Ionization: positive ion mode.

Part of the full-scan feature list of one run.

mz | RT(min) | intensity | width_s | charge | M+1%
175.152 | 17.00 | 2.3e1 | 3 | - | -
313.334 | 17.00 | 2.1e1 | 4 | - | -
341.892 | 17.01 | 1.6e1 | 2 | - | -
471.373 | 17.01 | 9.1e0 | 4 | - | -
374.305 | 17.01 | 1.8e1 | 6 | - | -
124.087 | 17.01 | 1.2e1 | 9 | - | -
754.708 | 17.02 | 1.3e1 | 7 | - | -
513.535 | 17.02 | 1.2e1 | 3 | - | -
540.548 | 17.03 | 4.1e1 | 4 | - | -
510.502 | 17.03 | 3.0e1 | 6 | - | -
692.712 | 17.03 | 2.5e1 | 3 | - | -
511.504 | 17.03 | 2.1e1 | 4 | - | -
393.301 | 17.03 | 2.0e1 | 5 | - | -
491.453 | 17.03 | 1.5e1 | 4 | - | -
670.630 | 17.04 | 2.5e1 | 4 | - | -
498.493 | 17.04 | 2.1e1 | 4 | - | -
399.311 | 17.04 | 1.8e1 | 4 | - | -
756.737 | 17.04 | 1.8e1 | 6 | - | -
649.646 | 17.05 | 4.3e1 | 4 | - | -
391.294 | 17.05 | 3.6e1 | 9 | - | -
599.534 | 17.05 | 3.2e1 | 6 | - | -
589.557 | 17.05 | 3.0e1 | 8 | - | -
556.579 | 17.05 | 2.6e1 | 4 | - | -
588.550 | 17.06 | 4.3e1 | 8 | - | -
635.621 | 17.06 | 3.8e1 | 6 | - | -
686.659 | 17.06 | 3.8e1 | 4 | - | -
522.507 | 17.06 | 3.4e1 | 5 | - | -
520.488 | 17.06 | 3.1e1 | 6 | - | -
545.490 | 17.06 | 2.7e1 | 4 | - | -
136.026 | 17.06 | 2.5e1 | 9 | - | -
742.727 | 17.06 | 1.8e1 | 4 | - | -
493.463 | 17.06 | 1.7e1 | 8 | - | -
583.619 | 17.06 | 2.5e1 | 3 | - | -
758.742 | 17.06 | 1.9e1 | 4 | - | -
641.677 | 17.06 | 1.5e1 | 5 | - | -
149.025 | 17.06 | 1.4e1 | 4 | - | -
562.531 | 17.07 | 4.9e1 | 9 | - | -
602.569 | 17.07 | 4.8e1 | 6 | - | -
506.473 | 17.07 | 2.4e1 | 5 | - | -
519.472 | 17.07 | 2.2e1 | 4 | - | -
653.564 | 17.07 | 1.9e1 | 8 | - | -
438.397 | 17.07 | 1.7e1 | 2 | - | -
723.716 | 17.07 | 1.1e1 | 4 | - | -
524.519 | 17.08 | 4.9e1 | 8 | - | -
623.631 | 17.08 | 4.7e1 | 5 | - | -
562.543 | 17.08 | 4.4e1 | 5 | - | -
587.534 | 17.08 | 3.9e1 | 5 | - | -
615.577 | 17.08 | 3.7e1 | 4 | - | -
561.510 | 17.08 | 3.5e1 | 14 | - | -
535.500 | 17.08 | 3.4e1 | 5 | - | -
549.518 | 17.08 | 3.2e1 | 6 | - | -
733.673 | 17.08 | 1.8e1 | 5 | - | -
577.556 | 17.09 | 4.9e1 | 8 | - | -
647.629 | 17.09 | 4.5e1 | 3 | - | -
656.617 | 17.09 | 4.3e1 | 5 | - | -
668.644 | 17.09 | 4.2e1 | 4 | - | -
149.934 | 17.09 | 1.3e1 | 5 | - | -
692.690 | 17.10 | 4.5e1 | 9 | - | -
656.599 | 17.10 | 4.4e1 | 4 | - | -
661.643 | 17.10 | 4.3e1 | 5 | - | -
686.647 | 17.10 | 4.0e1 | 4 | - | -
597.609 | 17.10 | 3.2e1 | 5 | - | -
546.505 | 17.10 | 2.9e1 | 9 | - | -
670.615 | 17.10 | 2.8e1 | 3 | - | -
671.622 | 17.10 | 2.5e1 | 5 | - | -
567.570 | 17.11 | 4.7e1 | 9 | - | -
536.528 | 17.11 | 4.2e1 | 5 | - | -
716.699 | 17.11 | 3.5e1 | 6 | - | -
570.588 | 17.11 | 3.0e1 | 5 | - | -
470.473 | 17.11 | 1.5e1 | 3 | - | -
453.391 | 17.11 | 1.3e1 | 5 | - | -
600.546 | 17.12 | 3.9e1 | 4 | - | -
698.654 | 17.12 | 3.2e1 | 3 | - | -
512.525 | 17.12 | 3.0e1 | 4 | - | -
523.496 | 17.12 | 2.9e1 | 6 | - | -
509.487 | 17.12 | 2.7e1 | 4 | - | -
508.491 | 17.12 | 2.6e1 | 5 | - | -
730.699 | 17.12 | 2.5e1 | 8 | - | -
259.157 | 17.12 | 1.1e1 | 5 | - | -
689.679 | 17.12 | 3.8e1 | 3 | - | -
675.655 | 17.12 | 3.7e1 | 4 | - | -
586.538 | 17.12 | 3.2e1 | 7 | - | -
728.695 | 17.12 | 2.3e1 | 8 | - | -
217.105 | 17.12 | 2.2e1 | 6 | - | -
786.783 | 17.12 | 1.0e1 | 4 | - | -
672.651 | 17.13 | 4.2e1 | 10 | - | -
588.552 | 17.13 | 4.1e1 | 6 | - | -
645.606 | 17.13 | 3.6e1 | 9 | - | -
572.512 | 17.13 | 2.8e1 | 4 | - | -
585.512 | 17.13 | 2.7e1 | 14 | - | -
147.934 | 17.13 | 1.4e1 | 10 | - | -
229.146 | 17.13 | 1.3e1 | 5 | - | -
603.564 | 17.14 | 4.7e1 | 9 | - | -
526.539 | 17.14 | 4.4e1 | 9 | - | -
273.172 | 17.14 | 4.3e1 | 4 | - | -
575.530 | 17.15 | 4.2e1 | 3 | - | -
629.573 | 17.15 | 3.8e1 | 5 | - | -
601.546 | 17.15 | 3.8e1 | 4 | - | -
655.601 | 17.15 | 2.8e1 | 4 | - | -
497.487 | 17.15 | 2.4e1 | 6 | - | -
696.502 | 17.15 | 2.3e1 | 4 | - | -
461.381 | 17.16 | 1.6e1 | 5 | - | -
628.578 | 17.17 | 4.4e1 | 7 | - | -
571.487 | 17.17 | 2.9e1 | 3 | - | -
525.528 | 17.17 | 2.6e1 | 4 | - | -
506.472 | 17.17 | 2.5e1 | 4 | - | -
724.693 | 17.17 | 2.3e1 | 4 | - | -
774.789 | 17.17 | 1.7e1 | 5 | - | -
760.737 | 17.17 | 1.5e1 | 5 | - | -
527.431 | 17.17 | 1.4e1 | 5 | - | -
112.114 | 17.17 | 1.3e1 | 5 | - | -
124.088 | 17.17 | 1.1e1 | 5 | - | -
450.407 | 17.17 | 1.1e1 | 4 | - | -
591.574 | 17.17 | 4.4e1 | 4 | - | -
698.228 | 17.17 | 3.4e1 | 7 | - | -
558.504 | 17.17 | 3.0e1 | 8 | - | -
671.640 | 17.17 | 2.6e1 | 6 | - | -
102.095 | 17.17 | 1.8e1 | 7 | - | -
463.400 | 17.17 | 1.7e1 | 6 | - | -
170.097 | 17.17 | 1.3e1 | 4 | - | -
430.913 | 17.17 | 1.3e1 | 4 | - | -
612.644 | 17.18 | 3.2e1 | 9 | - | -
498.512 | 17.18 | 2.4e1 | 2 | - | -
105.956 | 17.18 | 1.5e1 | 23 | - | -
501.424 | 17.18 | 1.4e1 | 7 | - | -
713.239 | 17.18 | 1.1e1 | 3 | - | -
535.504 | 17.19 | 4.1e1 | 5 | - | -
684.206 | 17.19 | 3.9e1 | 8 | - | -
569.590 | 17.19 | 3.1e1 | 4 | - | -
518.464 | 17.19 | 2.8e1 | 4 | - | -
503.435 | 17.19 | 2.5e1 | 3 | - | -
649.642 | 17.20 | 4.8e1 | 7 | - | -
146.985 | 17.20 | 3.9e1 | 6 | - | -
663.670 | 17.20 | 3.7e1 | 14 | - | -
520.492 | 17.20 | 3.2e1 | 11 | - | -
530.466 | 17.20 | 2.9e1 | 3 | - | -
490.429 | 17.20 | 1.6e1 | 7 | - | -
560.518 | 17.21 | 4.3e1 | 15 | - | -
642.590 | 17.21 | 3.6e1 | 8 | - | -
273.176 | 17.21 | 3.5e1 | 6 | - | -
487.373 | 17.21 | 3.5e1 | 5 | - | -
539.541 | 17.21 | 3.4e1 | 6 | - | -
441.306 | 17.21 | 2.5e1 | 5 | - | -
102.090 | 17.21 | 2.4e1 | 3 | - | -
484.491 | 17.21 | 2.1e1 | 4 | - | -
532.380 | 17.21 | 1.0e1 | 4 | - | -
672.641 | 17.22 | 4.6e1 | 4 | - | -
339.351 | 17.22 | 4.1e1 | 10 | - | -
519.461 | 17.22 | 3.0e1 | 8 | - | -
507.468 | 17.22 | 2.9e1 | 13 | - | -
569.468 | 17.22 | 2.5e1 | 5 | - | -
719.706 | 17.22 | 2.4e1 | 4 | - | -
541.551 | 17.22 | 2.3e1 | 4 | - | -
728.712 | 17.22 | 2.3e1 | 7 | - | -
529.445 | 17.22 | 1.6e1 | 5 | - | -
546.510 | 17.23 | 3.2e1 | 3 | - | -
103.960 | 17.23 | 3.0e1 | 23 | - | -
699.630 | 17.23 | 2.4e1 | 4 | - | -
504.456 | 17.23 | 1.9e1 | 8 | - | -
735.780 | 17.23 | 1.0e1 | 3 | - | -
536.517 | 17.23 | 4.9e1 | 7 | - | -
631.584 | 17.23 | 4.5e1 | 5 | - | -
505.446 | 17.23 | 3.1e1 | 17 | - | -
494.475 | 17.23 | 3.0e1 | 9 | - | -
158.971 | 17.23 | 2.3e1 | 8 | - | -
617.571 | 17.24 | 4.8e1 | 11 | - | -
746.732 | 17.24 | 2.6e1 | 3 | - | -
419.335 | 17.24 | 2.4e1 | 6 | - | -
710.666 | 17.24 | 2.3e1 | 7 | - | -
691.671 | 17.25 | 3.8e1 | 6 | - | -
600.547 | 17.25 | 3.8e1 | 8 | - | -
583.593 | 17.25 | 2.8e1 | 5 | - | -
112.089 | 17.25 | 2.3e1 | 10 | - | -
745.727 | 17.25 | 2.2e1 | 5 | - | -
516.448 | 17.25 | 1.7e1 | 7 | - | -
535.494 | 17.26 | 3.7e1 | 6 | - | -
555.471 | 17.26 | 1.9e1 | 5 | - | -
408.375 | 17.26 | 1.9e1 | 3 | - | -
107.967 | 17.26 | 9.1e0 | 3 | - | -
673.637 | 17.27 | 4.1e1 | 9 | - | -
718.696 | 17.27 | 3.8e1 | 5 | - | -
399.320 | 17.27 | 3.4e1 | 6 | - | -
217.111 | 17.27 | 3.2e1 | 17 | - | -
391.288 | 17.27 | 2.5e1 | 6 | - | -
506.482 | 17.27 | 2.2e1 | 4 | - | -
500.513 | 17.27 | 1.6e1 | 4 | - | -
489.434 | 17.27 | 1.2e1 | 3 | - | -
146.983 | 17.28 | 4.6e1 | 4 | - | -
549.519 | 17.28 | 4.6e1 | 10 | - | -
556.571 | 17.28 | 3.6e1 | 4 | - | -
533.485 | 17.28 | 3.3e1 | 9 | - | -
732.735 | 17.28 | 3.1e1 | 4 | - | -
393.311 | 17.28 | 2.0e1 | 3 | - | -
355.287 | 17.28 | 1.6e1 | 6 | - | -
589.550 | 17.28 | 4.7e1 | 14 | - | -
670.622 | 17.28 | 4.3e1 | 5 | - | -
614.550 | 17.28 | 4.1e1 | 6 | - | -
572.515 | 17.28 | 3.3e1 | 4 | - | -
546.500 | 17.28 | 3.3e1 | 4 | - | -
518.472 | 17.28 | 3.3e1 | 4 | - | -
